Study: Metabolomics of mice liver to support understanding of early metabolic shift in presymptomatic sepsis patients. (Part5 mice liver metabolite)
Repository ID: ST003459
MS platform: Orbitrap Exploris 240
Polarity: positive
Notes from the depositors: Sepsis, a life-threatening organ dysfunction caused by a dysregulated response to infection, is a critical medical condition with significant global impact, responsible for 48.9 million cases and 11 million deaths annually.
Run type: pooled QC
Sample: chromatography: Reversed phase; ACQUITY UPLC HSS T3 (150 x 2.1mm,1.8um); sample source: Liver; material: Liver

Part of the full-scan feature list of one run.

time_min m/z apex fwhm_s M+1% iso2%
5.94 159.102 3.4e5 3 - -
5.94 327.181 1.9e5 3 - -
5.94 360.213 1.5e5 3 - -
5.94 264.188 1.4e5 3 - -
5.96 288.192 1.3e6 3 - -
5.96 313.122 5.1e5 3 14 -
5.96 645.877 4.7e5 3 63 -
5.96 253.152 4.1e5 3 - -
5.96 405.733 2.8e5 3 - -
5.96 430.920 2.3e5 3 61 -
5.96 554.330 1.9e5 2 60 -
5.96 389.205 1.9e5 3 - -
5.96 755.077 1.4e5 3 152 -
5.97 350.217 8.1e5 3 56 -
5.97 524.822 6.5e5 3 53 -
5.97 361.198 5.9e5 3 - -
5.97 250.093 5.8e5 3 - -
5.97 310.174 4.8e5 3 - -
5.97 199.144 4.2e5 3 - -
5.97 450.209 3.7e5 4 51 -
5.97 540.179 2.9e5 3 - -
5.97 344.228 2.7e5 3 - -
5.97 526.361 2.3e5 4 32 -
5.97 351.224 1.5e5 3 - -
5.97 444.293 1.4e5 3 - -
5.97 537.271 1.2e5 4 68 -
5.98 283.126 3.3e5 2 - -
5.98 831.421 2.5e5 3 43 -
5.98 572.313 2.3e5 3 - -
5.98 485.599 2.2e5 3 144 -
5.98 425.251 2.0e5 3 - -
5.98 473.572 1.7e5 3 75 -
5.98 197.128 1.5e5 3 - -
5.99 603.829 6.5e5 3 61 -
5.99 343.531 5.8e5 3 56 -
5.99 501.303 4.1e5 3 - -
5.99 658.341 3.3e5 2 92 -
5.99 542.042 2.8e5 3 - -
5.99 708.372 2.8e5 3 130 -
5.99 523.285 2.7e5 3 35 -
5.99 541.792 2.5e5 3 77 -
5.99 722.053 2.4e5 3 129 -
5.99 689.364 2.0e5 3 129 -
5.99 791.380 1.7e5 3 - -
5.99 165.112 1.4e5 4 - -
5.99 183.149 1.4e5 3 - -
5.99 332.218 1.3e5 4 - -
5.99 429.242 1.3e5 3 - -
5.99 517.305 1.3e5 3 - -
6.00 254.094 9.4e5 3 - -
6.00 256.175 8.7e5 3 - -
6.00 462.238 6.3e5 3 - -
6.00 133.086 6.3e5 3 - -
6.00 409.172 5.6e5 3 - -
6.00 362.538 4.9e5 3 62 -
6.00 255.131 4.1e5 3 - -
6.00 256.091 2.9e5 3 - -
6.00 381.225 2.6e5 3 - -
6.00 352.187 2.2e5 3 - -
6.00 215.139 1.7e5 3 - -
6.00 576.021 1.6e5 3 - -
6.00 441.225 1.5e5 5 75 -
6.01 267.134 8.8e5 3 - -
6.01 251.106 8.6e5 3 - -
6.01 359.542 4.8e5 3 - -
6.01 508.237 4.1e5 3 - -
6.01 229.118 3.3e5 3 - -
6.01 364.755 3.2e5 3 - -
6.01 685.616 3.0e5 3 - -
6.01 274.212 2.6e5 2 - -
6.01 685.365 2.6e5 3 114 -
6.01 359.229 2.5e5 2 - -
6.01 269.096 2.3e5 3 - -
6.01 177.112 1.5e5 3 - -
6.01 549.801 1.4e5 3 - -
6.02 475.265 1.3e6 3 43 -
6.02 69.045 5.7e5 115 - -
6.02 317.179 4.4e5 3 42 -
6.02 490.282 4.1e5 3 - -
6.02 219.134 3.4e5 3 - -
6.02 201.123 2.7e5 3 - -
6.02 269.111 2.6e5 3 - -
6.02 401.287 1.5e5 5 - -
6.02 488.254 1.3e5 3 68 -
6.02 581.318 1.2e5 3 - -
6.03 434.249 1.2e6 3 42 -
6.03 302.207 1.1e6 3 16 -
6.03 373.244 5.9e5 3 - -
6.03 705.445 4.6e5 3 65 -
6.03 450.218 4.2e5 2 51 -
6.03 553.801 3.7e5 3 63 -
6.03 221.095 3.7e5 3 - -
6.03 213.160 3.2e5 4 - -
6.03 324.189 3.1e5 3 - -
6.03 584.205 3.0e5 3 - -
6.03 845.509 2.9e5 3 - -
6.03 397.232 2.8e5 3 - -
6.03 351.243 2.6e5 3 64 -
6.03 648.688 2.5e5 3 118 -
6.03 526.862 1.4e5 4 - -
6.03 458.267 1.2e5 3 - -
6.05 491.640 8.3e5 3 78 -
6.05 296.158 8.1e5 3 - -
6.05 470.633 4.1e5 3 82 -
6.05 313.186 3.8e5 4 - -
6.05 104.053 3.3e5 3 - -
6.05 736.957 2.7e5 3 90 -
6.05 461.759 1.6e5 3 - -
6.05 363.170 1.4e5 3 - -
6.05 208.133 1.3e5 6 - -
6.05 445.240 1.3e5 4 - -
6.05 375.187 1.2e5 5 - -
6.06 472.633 1.0e6 3 70 -
6.06 257.093 5.6e5 3 - -
6.06 292.132 4.1e5 3 - -
6.06 771.155 2.9e5 3 51 -
6.06 770.903 2.7e5 3 104 -
6.06 368.703 2.5e5 3 - -
6.06 708.446 2.5e5 3 80 -
6.06 132.102 2.1e5 6 - -
6.06 538.214 1.9e5 2 - -
6.06 559.346 1.9e5 3 - -
6.06 218.084 1.7e5 3 - -
6.06 736.400 1.4e5 3 - -
6.06 553.301 1.2e5 6 - -
6.07 453.258 6.2e5 3 47 -
6.07 502.786 4.8e5 3 63 -
6.07 621.027 4.1e5 3 107 -
6.07 456.767 3.0e5 3 56 -
6.07 275.100 2.9e5 3 - -
6.07 687.712 2.8e5 3 103 -
6.07 260.160 2.6e5 3 - -
6.07 372.190 2.2e5 3 - -
6.07 616.356 2.0e5 3 135 -
6.07 529.633 1.6e5 3 - -
6.07 347.145 1.4e5 3 - -
6.07 683.811 1.3e5 3 88 -
6.07 330.212 1.3e5 4 - -
6.08 606.877 1.2e6 3 70 -
6.08 404.920 5.9e5 3 - -
6.08 478.625 5.2e5 3 83 -
6.08 374.182 4.2e5 3 - -
6.08 643.372 3.1e5 3 69 -
6.08 572.313 2.6e5 3 87 -
6.08 525.651 2.1e5 2 66 -
6.08 361.208 1.6e5 3 - -
6.08 487.280 1.2e5 5 - -
6.08 537.265 1.2e5 6 - -
6.09 423.001 1.4e6 3 46 -
6.09 302.111 5.6e5 3 - -
6.09 511.250 5.0e5 3 38 -
6.09 354.889 4.4e5 2 - -
6.09 435.271 4.0e5 3 - -
6.09 673.383 3.5e5 3 - -
6.09 263.103 3.1e5 3 - -
6.09 436.733 3.1e5 2 52 -
6.09 844.995 3.0e5 3 62 -
6.09 407.265 2.8e5 4 - -
6.09 429.252 2.5e5 3 - -
6.09 605.693 2.3e5 3 86 -
6.09 328.160 2.2e5 3 - -
6.09 581.639 2.0e5 3 86 -
6.09 447.739 2.0e5 2 - -
6.09 336.159 1.9e5 4 - -
6.09 386.719 1.8e5 3 - -
6.09 571.328 1.7e5 3 - -
6.09 471.256 1.6e5 3 - -
6.09 515.281 1.6e5 3 - -
6.09 382.197 1.5e5 3 - -
6.10 300.199 1.2e6 3 34 -
6.10 406.901 9.5e5 3 66 -
6.10 449.258 6.8e5 3 59 -
6.10 614.343 3.3e5 4 90 -
6.10 320.164 2.4e5 3 - -
6.10 678.291 2.3e5 3 80 -
6.10 304.187 1.8e5 3 - -
6.10 646.674 1.6e5 3 - -
6.10 580.661 1.4e5 3 115 -
6.11 294.145 1.3e6 3 - -
6.11 599.390 8.9e5 3 35 -
6.11 359.265 6.3e5 3 - -
6.11 573.835 5.4e5 3 - -
6.11 587.345 4.6e5 3 90 -
6.11 274.213 4.4e5 3 - -
6.11 247.165 4.0e5 3 - -
6.11 332.218 3.2e5 3 - -
6.11 710.397 3.0e5 3 95 -
6.11 135.102 2.9e5 6 - -
6.11 388.254 2.8e5 2 - -
6.11 544.280 2.8e5 4 58 -
6.11 117.091 2.4e5 7 - -
6.11 441.011 2.3e5 3 - -
6.11 473.934 2.2e5 3 85 -
6.11 316.127 2.2e5 3 - -
6.11 440.760 2.0e5 3 - -
6.11 157.083 1.5e5 6 - -
6.11 297.094 1.2e5 3 - -
6.12 601.331 9.3e5 3 64 -
6.12 676.358 9.1e5 3 61 -
6.12 383.222 7.9e5 3 55 -
6.12 223.108 6.9e5 3 - -
6.12 427.257 6.3e5 3 - -
6.12 326.168 5.0e5 3 - -
6.12 502.289 4.7e5 3 - -
6.12 497.277 4.0e5 4 62 -
6.12 222.149 3.3e5 3 - -
6.12 113.096 3.2e5 5 - -
6.12 158.118 2.7e5 6 - -
6.12 322.176 2.5e5 3 - -
6.12 115.075 2.1e5 4 - -
6.12 177.112 1.9e5 3 - -
6.12 468.767 1.5e5 3 - -
6.12 95.086 1.5e5 7 - -
6.12 852.504 1.4e5 4 - -
6.12 276.180 1.3e5 3 - -
6.13 396.213 1.2e6 3 - -
6.13 203.139 8.2e5 3 - -
6.13 225.121 7.3e5 5 - -
6.13 257.093 5.1e5 3 - -
6.13 164.074 5.0e5 3 - -
6.13 484.733 3.7e5 3 - -
6.13 393.221 3.6e5 3 - -
6.13 466.265 3.3e5 3 - -
6.13 458.309 3.1e5 3 32 -
6.13 670.020 3.0e5 3 141 -
6.13 313.186 2.8e5 3 - -
6.13 175.090 1.8e5 3 - -
6.13 570.639 1.7e5 3 - -
6.13 643.032 1.6e5 3 - -
6.13 348.176 1.5e5 3 - -
6.13 187.108 1.3e5 5 - -
6.13 391.235 1.2e5 5 - -
6.15 401.251 8.4e5 3 - -
6.15 395.732 5.5e5 3 35 -
6.15 314.181 4.8e5 3 - -
6.15 276.134 4.6e5 4 - -
6.15 297.154 4.3e5 3 - -
6.15 640.838 3.6e5 3 - -
6.15 598.351 3.5e5 3 - -
6.15 262.119 3.4e5 4 - -
6.15 449.015 3.1e5 3 - -
6.15 414.236 3.0e5 3 - -
6.15 132.102 2.8e5 5 - -
6.15 516.760 2.6e5 3 - -
6.15 703.039 2.1e5 3 - -
6.16 691.138 1.1e6 3 - -
6.16 552.711 1.1e6 3 - -
6.16 545.818 8.9e5 3 53 -
6.16 552.912 8.6e5 3 - -
6.16 677.389 8.5e5 3 100 -
6.16 552.510 8.4e5 3 - -
6.16 283.129 8.2e5 3 - -
6.16 227.079 5.9e5 3 - -
6.16 387.296 5.5e5 3 - -
6.16 920.179 5.4e5 3 138 -
6.16 553.112 5.3e5 3 - -
6.16 508.544 4.4e5 3 - -
6.16 302.207 4.3e5 6 - -
6.16 352.187 4.2e5 3 - -
6.16 146.060 4.1e5 3 - -
6.16 508.295 3.9e5 3 61 -
6.16 628.359 3.2e5 3 - -
6.16 696.132 2.8e5 3 - -
6.16 703.866 2.4e5 3 89 -
6.16 515.748 2.2e5 3 - -
6.16 400.201 2.2e5 3 - -
6.16 282.170 1.7e5 3 - -
6.16 501.340 1.5e5 3 - -
6.16 646.336 1.3e5 5 - -
6.16 331.198 1.3e5 3 - -
6.16 419.245 1.2e5 3 - -
6.17 392.904 1.1e6 3 59 -
6.17 253.152 8.9e5 3 - -
6.17 368.229 8.8e5 3 - -
6.17 302.219 8.4e5 3 - -
6.17 199.058 6.0e5 6 - -
6.17 588.852 5.8e5 3 50 -
6.17 644.336 4.0e5 3 - -
6.17 417.235 3.9e5 3 - -
6.17 400.880 3.3e5 3 - -
6.17 487.324 3.3e5 3 - -
6.17 130.086 2.7e5 4 - -
6.17 760.082 2.6e5 3 - -
6.17 704.116 2.5e5 3 - -
6.17 72.081 2.4e5 3 - -
6.17 553.312 2.2e5 3 - -
6.17 336.232 2.1e5 3 - -
6.17 251.137 2.0e5 3 - -
6.17 460.760 1.5e5 3 - -
6.17 185.165 1.5e5 4 - -
6.17 179.128 1.4e5 4 - -
6.18 465.798 9.8e5 3 51 -
6.18 531.560 8.5e5 3 - -
6.18 415.748 8.3e5 3 48 -
6.18 531.310 7.3e5 3 71 -
6.18 324.155 4.9e5 3 - -
6.18 312.153 4.8e5 3 - -
6.18 645.366 4.4e5 2 - -
6.18 592.017 4.2e5 3 83 -
6.18 444.515 3.5e5 2 - -
6.18 290.171 3.5e5 3 - -
6.18 554.797 3.0e5 3 - -
6.18 253.118 2.6e5 3 - -
6.18 712.646 2.6e5 3 - -
6.18 532.061 2.6e5 3 - -
6.18 563.623 2.4e5 3 86 -
6.18 712.395 2.3e5 3 - -
6.18 642.026 2.1e5 3 - -
6.18 445.247 1.9e5 3 - -
6.18 201.123 1.9e5 3 - -
6.19 117.055 1.2e6 4 - -
6.19 166.086 1.0e6 3 - -
6.19 192.069 6.9e5 3 - -
6.19 259.105 6.5e5 4 - -
6.19 144.066 5.7e5 3 - -
6.19 296.158 4.7e5 3 - -
6.19 214.051 3.9e5 3 - -
6.19 209.138 3.7e5 3 - -
6.19 551.294 3.6e5 2 - -
6.19 174.058 3.2e5 3 - -
6.19 434.256 3.0e5 3 42 -
6.19 527.805 2.9e5 2 - -
6.19 185.128 2.9e5 3 - -
6.19 345.213 2.0e5 5 - -
6.19 150.058 1.8e5 3 - -
6.19 763.447 1.4e5 3 - -
6.19 579.799 1.3e5 4 - -
6.20 594.846 1.1e6 3 64 -
6.20 274.176 6.2e5 3 - -
6.20 410.719 4.4e5 3 - -
6.20 439.267 3.5e5 3 - -
6.20 453.930 3.2e5 3 48 -
6.20 473.760 3.2e5 3 45 -
6.20 635.691 2.8e5 3 82 -
6.20 605.838 2.6e5 2 47 -
6.20 168.099 2.6e5 3 - -
6.20 282.142 2.0e5 2 - -
6.20 171.114 1.6e5 7 - -
6.20 566.978 1.5e5 3 - -
6.20 260.161 1.5e5 2 - -
6.21 371.716 1.0e6 3 49 -
6.21 265.122 5.7e5 2 - -
6.21 638.162 2.7e5 3 - -
6.21 562.995 2.4e5 2 - -
6.21 569.814 2.3e5 2 - -
6.21 243.134 1.9e5 3 - -
6.21 797.451 1.9e5 3 - -
6.22 599.390 8.8e5 3 36 -
6.22 616.856 8.7e5 3 59 -
6.22 289.116 7.6e5 5 14 -
6.22 472.324 4.8e5 3 - -
6.22 233.149 3.9e5 2 - -
6.22 478.264 3.7e5 3 - -
6.22 408.740 3.5e5 3 - -
6.22 113.060 3.4e5 157 - -
6.22 593.344 3.4e5 3 92 -
6.22 316.176 2.9e5 3 - -
6.22 374.238 2.2e5 3 - -
6.22 390.187 1.9e5 3 - -
6.22 357.213 1.8e5 5 - -
6.22 669.708 1.5e5 3 - -
6.22 501.972 1.5e5 3 - -
6.22 608.011 1.2e5 3 - -
6.22 621.766 1.2e5 3 - -
6.24 535.064 8.9e5 3 - -
6.24 534.813 7.4e5 3 76 -
6.24 712.748 5.7e5 3 122 -
6.24 588.073 5.3e5 3 - -
6.24 647.398 4.9e5 3 130 -
6.24 588.324 4.8e5 3 - -
6.24 520.784 3.7e5 3 59 -
6.24 587.822 3.3e5 4 - -
6.24 549.986 2.9e5 3 114 -
6.24 531.772 2.7e5 3 39 -
6.24 635.368 2.5e5 3 - -
6.24 196.097 2.5e5 3 - -
6.24 783.762 2.3e5 3 - -
6.24 390.735 2.2e5 2 72 -
6.24 535.565 1.9e5 3 - -
6.24 764.389 1.9e5 4 - -
6.24 432.281 1.8e5 3 - -
6.24 609.829 1.6e5 3 - -
6.24 335.218 1.4e5 3 - -
6.24 415.303 1.3e5 7 - -
6.24 428.252 1.3e5 4 - -
6.25 658.377 1.1e6 3 - -
6.25 822.218 1.1e6 3 56 -
6.25 822.468 1.0e6 3 - -
6.25 657.775 1.0e6 3 22 -
6.25 415.261 8.3e5 3 40 -
6.25 529.651 7.8e5 3 81 -
6.25 324.155 7.3e5 3 - -
6.25 548.481 6.3e5 3 69 -
6.25 346.137 6.1e5 5 - -
6.25 821.967 5.9e5 3 59 -
6.25 548.648 5.8e5 3 - -
6.25 380.229 5.8e5 3 41 -
6.25 442.790 5.0e5 3 - -
6.25 312.153 3.5e5 3 - -
6.25 343.198 3.2e5 3 - -
